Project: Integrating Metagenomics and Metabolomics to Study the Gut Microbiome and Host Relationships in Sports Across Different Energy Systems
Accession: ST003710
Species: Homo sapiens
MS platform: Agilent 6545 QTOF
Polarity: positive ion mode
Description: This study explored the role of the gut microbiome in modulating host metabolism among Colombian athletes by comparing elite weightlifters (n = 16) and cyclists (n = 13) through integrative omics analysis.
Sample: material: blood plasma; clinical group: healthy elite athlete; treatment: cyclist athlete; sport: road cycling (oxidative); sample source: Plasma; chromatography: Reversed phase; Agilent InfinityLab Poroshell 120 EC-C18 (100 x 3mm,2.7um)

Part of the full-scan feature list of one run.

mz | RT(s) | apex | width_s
304.212 | 284 | 2.7e3 | 4
222.114 | 285 | 1.2e3 | 8
504.301 | 286 | 2.6e3 | 4
114.055 | 287 | 1.2e3 | 17
149.044 | 288 | 2.6e3 | 6
151.024 | 288 | 1.9e3 | 6
652.412 | 289 | 3.0e3 | 4
73.937 | 293 | 1.2e3 | 6
400.217 | 294 | 1.6e3 | 5
118.943 | 294 | 1.3e3 | 7
225.132 | 296 | 1.1e3 | 17
548.328 | 297 | 3.9e3 | 4
99.958 | 298 | 1.5e3 | 81
340.261 | 300 | 1.1e3 | 5
679.513 | 301 | 6.7e3 | 4
114.092 | 301 | 1.9e3 | 5
102.947 | 302 | 1.7e3 | 5
56.942 | 302 | 1.3e3 | 16
86.936 | 304 | 1.4e3 | 5
112.100 | 304 | 1.3e3 | 13
67.998 | 305 | 1.2e3 | 31
118.098 | 305 | 1.1e3 | 71
592.354 | 307 | 5.8e3 | 4
444.245 | 308 | 3.3e3 | 4
72.946 | 309 | 2.2e3 | 67
98.951 | 310 | 1.1e3 | 14
222.113 | 312 | 1.7e3 | 9
128.951 | 313 | 1.5e3 | 4
396.802 | 315 | 4.3e3 | 3
792.597 | 315 | 2.3e3 | 4
636.380 | 316 | 5.4e3 | 4
98.994 | 317 | 2.7e3 | 14
103.054 | 317 | 2.6e3 | 3
77.039 | 317 | 1.8e3 | 8
76.943 | 318 | 1.5e3 | 5
163.039 | 320 | 1.1e3 | 4
488.271 | 321 | 3.7e3 | 4
87.924 | 322 | 2.0e3 | 7
601.266 | 323 | 4.8e3 | 5
117.935 | 323 | 1.5e3 | 8
680.408 | 324 | 3.9e3 | 4
118.942 | 325 | 1.3e3 | 5
119.049 | 326 | 1.2e3 | 14
453.344 | 327 | 6.0e3 | 7
206.917 | 327 | 1.1e3 | 30
227.128 | 328 | 2.4e3 | 6
156.975 | 331 | 1.3e3 | 12
299.140 | 332 | 3.9e3 | 3
287.139 | 332 | 1.6e3 | 3
225.131 | 332 | 1.1e3 | 7
300.146 | 333 | 3.8e3 | 4
286.131 | 333 | 2.8e3 | 5
105.070 | 333 | 1.2e3 | 12
509.886 | 336 | 3.4e3 | 4
75.974 | 336 | 1.4e3 | 14
149.023 | 336 | 1.0e3 | 16
303.195 | 344 | 3.0e3 | 6
566.428 | 344 | 1.9e3 | 6
149.060 | 352 | 1.2e3 | 10
105.070 | 356 | 1.1e3 | 9
347.220 | 357 | 1.7e3 | 4
98.951 | 358 | 1.2e3 | 6
310.203 | 359 | 2.4e3 | 6
416.352 | 360 | 2.5e3 | 4
317.056 | 360 | 1.1e3 | 16
708.401 | 364 | 6.6e3 | 4
156.974 | 364 | 1.3e3 | 9
121.101 | 365 | 1.2e3 | 14
752.429 | 371 | 4.2e3 | 4
255.211 | 372 | 3.3e3 | 5
130.065 | 372 | 2.3e3 | 7
73.938 | 372 | 1.2e3 | 7
273.222 | 373 | 3.1e3 | 4
118.097 | 375 | 1.1e3 | 10
464.218 | 376 | 1.1e3 | 5
796.454 | 377 | 2.1e3 | 4
119.089 | 377 | 1.3e3 | 10
121.064 | 378 | 5.7e3 | 5
345.207 | 378 | 2.8e3 | 4
309.186 | 378 | 1.5e3 | 4
102.014 | 378 | 1.4e3 | 4
269.190 | 378 | 1.3e3 | 5
327.196 | 379 | 4.3e3 | 4
99.958 | 379 | 1.4e3 | 74
147.117 | 379 | 1.0e3 | 7
255.212 | 380 | 4.3e3 | 4
332.244 | 381 | 7.2e3 | 4
93.984 | 381 | 1.8e3 | 7
361.201 | 382 | 4.7e3 | 4
79.006 | 385 | 1.1e3 | 16
123.117 | 386 | 1.2e3 | 4
332.244 | 387 | 3.3e3 | 4
75.974 | 389 | 1.3e3 | 13
108.914 | 389 | 1.1e3 | 12
109.101 | 393 | 1.5e3 | 5
312.217 | 394 | 1.5e3 | 5
223.152 | 397 | 1.0e3 | 6
72.946 | 398 | 2.0e3 | 38
165.091 | 398 | 2.0e3 | 4
118.098 | 399 | 1.2e3 | 24
302.233 | 400 | 6.1e3 | 4
243.006 | 400 | 1.2e3 | 14
100.948 | 400 | 1.1e3 | 5
221.191 | 401 | 3.8e3 | 8
183.080 | 401 | 3.0e3 | 4
229.086 | 401 | 2.9e3 | 4
106.942 | 401 | 1.9e3 | 12
97.007 | 401 | 1.5e3 | 12
119.086 | 402 | 1.1e3 | 6
312.217 | 404 | 2.6e3 | 4
165.055 | 407 | 1.2e3 | 28
121.072 | 409 | 1.2e3 | 167
157.050 | 410 | 2.5e3 | 6
299.110 | 411 | 2.8e3 | 6
76.943 | 413 | 1.1e3 | 5
105.070 | 414 | 1.4e3 | 5
97.953 | 414 | 1.3e3 | 6
270.279 | 415 | 1.5e3 | 5
128.950 | 415 | 1.1e3 | 7
156.974 | 416 | 1.4e3 | 6
132.066 | 416 | 1.1e3 | 13
225.131 | 416 | 1.0e3 | 15
272.209 | 419 | 3.9e3 | 3
464.119 | 419 | 3.0e3 | 4
209.153 | 419 | 1.8e3 | 3
121.101 | 419 | 1.3e3 | 7
67.998 | 419 | 1.3e3 | 11
473.194 | 419 | 1.2e3 | 4
423.090 | 419 | 1.1e3 | 4
253.196 | 420 | 7.4e3 | 4
505.146 | 420 | 2.4e3 | 4
270.198 | 420 | 2.1e3 | 4
346.009 | 420 | 1.7e3 | 12
351.163 | 420 | 1.5e3 | 4
213.164 | 420 | 1.4e3 | 4
489.174 | 420 | 1.3e3 | 4
466.119 | 420 | 1.3e3 | 4
147.117 | 420 | 1.3e3 | 6
159.116 | 420 | 1.0e3 | 4
70.942 | 421 | 2.6e3 | 12
206.916 | 423 | 1.4e3 | 9
102.947 | 426 | 1.4e3 | 9
98.951 | 427 | 1.2e3 | 5
89.940 | 430 | 2.4e3 | 19
198.185 | 431 | 4.3e3 | 4
226.181 | 431 | 3.1e3 | 4
266.173 | 431 | 1.9e3 | 3
109.101 | 431 | 1.1e3 | 14
151.076 | 432 | 1.7e3 | 4
507.162 | 432 | 1.1e3 | 4
358.259 | 433 | 3.2e3 | 5
157.049 | 433 | 1.1e3 | 8
294.168 | 434 | 2.8e3 | 4
255.160 | 435 | 1.5e3 | 4
95.086 | 435 | 1.5e3 | 10
163.148 | 435 | 1.3e3 | 9
209.155 | 435 | 1.2e3 | 7
68.982 | 435 | 1.1e3 | 9
347.221 | 436 | 1.7e3 | 4
135.117 | 436 | 1.6e3 | 6
283.243 | 437 | 4.2e3 | 5
147.117 | 437 | 1.1e3 | 8
99.958 | 438 | 1.2e3 | 30
56.942 | 438 | 1.0e3 | 9
105.034 | 440 | 1.4e3 | 4
98.952 | 440 | 1.2e3 | 9
118.943 | 441 | 1.3e3 | 45
161.096 | 441 | 1.1e3 | 9
358.259 | 442 | 3.0e3 | 5
824.402 | 442 | 1.1e3 | 19
777.691 | 444 | 2.1e3 | 4
117.935 | 444 | 1.6e3 | 20
97.953 | 444 | 1.2e3 | 12
355.263 | 444 | 1.1e3 | 3
246.152 | 445 | 2.0e3 | 8
255.211 | 447 | 5.2e3 | 4
508.165 | 447 | 1.1e3 | 4
84.938 | 447 | 1.0e3 | 38
385.310 | 448 | 2.4e3 | 4
357.279 | 449 | 1.3e3 | 10
512.269 | 451 | 3.1e3 | 5
414.300 | 451 | 2.3e3 | 5
103.054 | 451 | 1.0e3 | 8
919.781 | 452 | 2.7e3 | 10
919.924 | 452 | 2.0e3 | 12
163.075 | 452 | 1.1e3 | 3
948.083 | 453 | 7.2e3 | 8
829.448 | 453 | 3.7e3 | 8
207.175 | 453 | 2.6e3 | 40
715.610 | 453 | 1.5e3 | 15
947.659 | 453 | 1.5e3 | 15
1073.242 | 453 | 1.4e3 | 9
715.833 | 453 | 1.3e3 | 5
123.117 | 453 | 1.2e3 | 6
804.685 | 453 | 1.1e3 | 14
829.949 | 454 | 7.4e3 | 11
948.367 | 454 | 6.4e3 | 12
947.938 | 454 | 5.6e3 | 9
257.226 | 454 | 3.1e3 | 4
830.200 | 454 | 3.0e3 | 10
948.655 | 454 | 3.0e3 | 7
830.325 | 454 | 2.4e3 | 5
738.070 | 454 | 2.3e3 | 11
663.963 | 454 | 1.8e3 | 6
804.810 | 454 | 1.7e3 | 10
1072.911 | 454 | 1.5e3 | 9
1072.742 | 454 | 1.4e3 | 6
107.086 | 454 | 1.3e3 | 17
919.494 | 454 | 1.2e3 | 5
948.129 | 454 | 1.2e3 | 10
829.574 | 455 | 6.3e3 | 13
299.139 | 455 | 4.7e3 | 4
568.245 | 455 | 4.3e3 | 4
584.261 | 455 | 3.2e3 | 4
285.124 | 455 | 3.1e3 | 4
919.638 | 455 | 2.5e3 | 10
737.398 | 455 | 2.5e3 | 10
664.063 | 455 | 2.1e3 | 10
583.255 | 455 | 1.8e3 | 4
99.958 | 455 | 1.2e3 | 8
664.360 | 455 | 1.2e3 | 8
737.623 | 456 | 5.9e3 | 14
737.514 | 456 | 4.4e3 | 10
948.510 | 456 | 3.7e3 | 9
804.933 | 456 | 2.7e3 | 5
805.063 | 456 | 2.5e3 | 11
664.165 | 456 | 2.0e3 | 10
664.263 | 456 | 1.4e3 | 16
737.734 | 457 | 5.6e3 | 13
920.207 | 457 | 1.4e3 | 10
947.796 | 458 | 2.5e3 | 12
920.068 | 458 | 1.7e3 | 14
663.862 | 458 | 1.6e3 | 12
948.940 | 458 | 1.1e3 | 16
251.128 | 459 | 5.4e3 | 4
829.320 | 459 | 1.3e3 | 5
430.297 | 460 | 1.4e3 | 5
432.311 | 461 | 2.1e3 | 7
948.662 | 461 | 1.7e3 | 12
450.321 | 461 | 1.3e3 | 4
210.185 | 462 | 2.4e3 | 4
266.248 | 462 | 1.6e3 | 4
100.957 | 464 | 1.8e3 | 8
102.013 | 464 | 1.3e3 | 18
663.964 | 465 | 1.2e3 | 5
273.222 | 466 | 1.4e3 | 6
222.111 | 466 | 1.2e3 | 19
427.162 | 466 | 1.1e3 | 4
206.916 | 467 | 1.1e3 | 9
585.271 | 468 | 4.6e3 | 5
177.128 | 468 | 3.6e3 | 5
121.029 | 468 | 1.3e3 | 7
149.023 | 469 | 1.8e3 | 8
93.984 | 470 | 2.0e3 | 21
105.070 | 470 | 1.6e3 | 14
112.099 | 470 | 1.2e3 | 23
275.201 | 472 | 6.5e3 | 4
198.185 | 472 | 5.6e3 | 4
233.190 | 472 | 4.6e3 | 4
249.222 | 472 | 2.3e3 | 10
257.175 | 472 | 2.1e3 | 4
85.945 | 472 | 1.8e3 | 19
948.369 | 472 | 1.4e3 | 11
360.275 | 473 | 1.8e3 | 5
80.940 | 473 | 1.2e3 | 6
948.512 | 474 | 1.0e3 | 8
347.222 | 476 | 5.6e3 | 6
948.216 | 476 | 1.1e3 | 8
558.291 | 477 | 3.2e3 | 4
165.091 | 477 | 1.1e3 | 5
512.335 | 478 | 3.1e3 | 7
107.049 | 479 | 7.3e3 | 5
334.123 | 479 | 4.9e3 | 4
318.079 | 479 | 3.5e3 | 5
295.063 | 479 | 2.6e3 | 5
147.080 | 480 | 2.3e3 | 5
261.080 | 480 | 2.1e3 | 5
122.054 | 480 | 1.3e3 | 5
56.942 | 480 | 1.1e3 | 11
95.086 | 481 | 2.3e3 | 10
205.123 | 481 | 1.7e3 | 8
149.060 | 481 | 1.2e3 | 10
223.133 | 482 | 6.6e3 | 5
93.984 | 482 | 1.6e3 | 9
228.196 | 483 | 2.6e3 | 8
211.170 | 483 | 2.2e3 | 6
299.238 | 483 | 1.7e3 | 4
102.055 | 483 | 1.2e3 | 10
110.105 | 483 | 1.1e3 | 8
250.178 | 484 | 4.2e3 | 10
193.159 | 484 | 1.7e3 | 14
109.101 | 485 | 3.1e3 | 11
175.148 | 485 | 1.7e3 | 11
173.097 | 485 | 1.1e3 | 9
266.152 | 486 | 1.1e3 | 7
340.249 | 487 | 4.4e3 | 4
222.113 | 487 | 1.4e3 | 20
73.938 | 487 | 1.2e3 | 12
225.132 | 487 | 1.2e3 | 39
617.259 | 488 | 1.0e3 | 9
195.102 | 489 | 1.7e3 | 5
279.094 | 490 | 6.7e3 | 5
948.372 | 490 | 1.1e3 | 14
225.043 | 491 | 3.4e3 | 6
262.217 | 492 | 1.7e3 | 5
77.039 | 493 | 4.9e3 | 7
272.128 | 493 | 1.2e3 | 4
114.091 | 494 | 1.1e3 | 19
330.264 | 495 | 1.9e3 | 8
84.938 | 495 | 1.4e3 | 11
225.197 | 497 | 3.0e3 | 4
289.216 | 499 | 3.3e3 | 4
416.316 | 500 | 6.0e3 | 5
251.183 | 500 | 1.8e3 | 6
170.073 | 501 | 5.3e3 | 4
153.070 | 501 | 3.5e3 | 4
158.073 | 501 | 3.4e3 | 4
342.092 | 501 | 3.2e3 | 4
154.077 | 501 | 3.0e3 | 4
184.089 | 501 | 2.9e3 | 3
115.055 | 501 | 2.0e3 | 5
142.078 | 501 | 1.8e3 | 3
106.942 | 502 | 1.7e3 | 5
128.062 | 502 | 1.2e3 | 5
89.940 | 504 | 2.0e3 | 5
249.222 | 506 | 3.1e3 | 11
205.122 | 506 | 1.1e3 | 5
305.047 | 507 | 3.5e3 | 4
321.092 | 507 | 2.6e3 | 7
273.110 | 507 | 2.1e3 | 5
177.055 | 507 | 1.5e3 | 3
149.060 | 507 | 1.4e3 | 11
268.155 | 507 | 1.1e3 | 6
289.081 | 508 | 1.6e3 | 6
121.101 | 508 | 1.1e3 | 74
128.951 | 509 | 1.3e3 | 31
285.291 | 510 | 2.2e3 | 4
387.252 | 510 | 1.9e3 | 4
366.266 | 510 | 1.4e3 | 8
243.006 | 510 | 1.1e3 | 11
365.278 | 512 | 3.0e3 | 5
981.834 | 512 | 1.4e3 | 14
981.504 | 513 | 2.1e3 | 9
357.280 | 513 | 1.7e3 | 7
301.286 | 514 | 5.5e3 | 4
981.617 | 514 | 1.9e3 | 4
1079.430 | 514 | 1.3e3 | 8
230.248 | 514 | 1.2e3 | 5
136.047 | 514 | 1.1e3 | 4
981.722 | 515 | 1.9e3 | 7
140.068 | 515 | 1.1e3 | 14
585.375 | 515 | 1.1e3 | 39
98.951 | 515 | 1.0e3 | 8
986.282 | 516 | 7.2e3 | 6
583.256 | 516 | 7.1e3 | 4
1093.056 | 517 | 4.9e3 | 10
1093.683 | 517 | 4.0e3 | 8
1092.926 | 517 | 3.7e3 | 10
971.828 | 517 | 3.6e3 | 8
887.552 | 517 | 1.8e3 | 12
971.713 | 517 | 1.8e3 | 11
887.750 | 517 | 1.3e3 | 7
982.058 | 517 | 1.2e3 | 14
386.291 | 518 | 3.5e3 | 3
1093.806 | 518 | 3.2e3 | 10
972.163 | 518 | 2.9e3 | 8
986.614 | 518 | 2.5e3 | 8
982.496 | 518 | 2.1e3 | 7
87.924 | 518 | 1.9e3 | 12
702.341 | 518 | 1.8e3 | 7
984.269 | 518 | 1.7e3 | 8
985.499 | 518 | 1.6e3 | 7
887.651 | 518 | 1.6e3 | 9
887.560 | 518 | 1.6e3 | 8
1093.601 | 518 | 1.6e3 | 5
1089.294 | 518 | 1.5e3 | 13
988.717 | 518 | 1.4e3 | 4
887.345 | 518 | 1.2e3 | 8
1080.421 | 518 | 1.1e3 | 8
1093.307 | 519 | 7.1e3 | 9
881.954 | 519 | 6.8e3 | 9
881.854 | 519 | 6.6e3 | 9
979.389 | 519 | 5.7e3 | 8
881.752 | 519 | 5.2e3 | 8
985.945 | 519 | 4.5e3 | 10
471.270 | 519 | 4.0e3 | 4
980.222 | 519 | 3.9e3 | 8
290.270 | 519 | 3.8e3 | 5
585.270 | 519 | 3.6e3 | 5
288.156 | 519 | 1.8e3 | 8
881.553 | 519 | 1.8e3 | 9
981.278 | 519 | 1.7e3 | 8
1092.546 | 519 | 1.6e3 | 10
980.560 | 519 | 1.6e3 | 9
1088.683 | 519 | 1.5e3 | 10
985.606 | 519 | 1.5e3 | 5
982.609 | 519 | 1.4e3 | 9
1014.521 | 519 | 1.4e3 | 6
968.163 | 519 | 1.1e3 | 6
887.455 | 519 | 1.1e3 | 16
